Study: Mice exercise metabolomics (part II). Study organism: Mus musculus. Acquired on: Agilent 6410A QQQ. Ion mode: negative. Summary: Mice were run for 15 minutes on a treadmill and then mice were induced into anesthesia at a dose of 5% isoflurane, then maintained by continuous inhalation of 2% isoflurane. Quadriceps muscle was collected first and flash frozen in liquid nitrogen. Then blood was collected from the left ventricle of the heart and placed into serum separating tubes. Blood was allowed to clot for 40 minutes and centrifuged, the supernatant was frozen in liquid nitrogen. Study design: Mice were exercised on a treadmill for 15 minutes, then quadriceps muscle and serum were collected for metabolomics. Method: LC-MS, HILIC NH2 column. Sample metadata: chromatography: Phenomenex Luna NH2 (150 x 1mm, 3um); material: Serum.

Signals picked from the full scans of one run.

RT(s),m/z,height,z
970,321.158,2.3e3,-
971,312.894,2.5e3,-
974,263.115,5.1e3,-
977,157.127,2.1e3,1
978,344.007,2.0e3,-
979,205.075,4.6e3,1
979,188.061,2.3e3,-
979,344.012,1.8e3,-
981,173.047,1.9e3,-
981,285.103,1.8e3,-
982,175.049,1.1e4,-
982,288.975,2.8e3,-
983,191.059,2.4e3,-
983,161.048,2.2e3,-
983,201.117,2.0e3,-
984,288.969,2.4e3,-
984,325.170,2.1e3,-
985,187.101,4.9e3,-
985,173.085,2.9e3,-
985,258.925,2.8e3,-
985,145.054,2.3e3,-
986,152.992,2.7e3,-
989,147.032,2.3e3,-
989,238.986,2.1e3,-
989,157.125,1.8e3,-
990,133.016,2.6e3,-
992,207.076,6.2e3,-
992,210.938,4.9e3,-
994,154.953,5.8e3,-
994,487.290,2.0e3,-
994,257.824,1.8e3,-
995,208.940,1.1e4,-
998,188.983,1.9e3,-
999,188.986,2.2e3,-
1000,297.825,2.3e3,-
1001,138.973,2.4e4,1
1005,154.960,8.2e3,-
1005,982.997,2.4e3,1
1005,336.900,2.3e3,-
1009,194.916,2.3e3,-
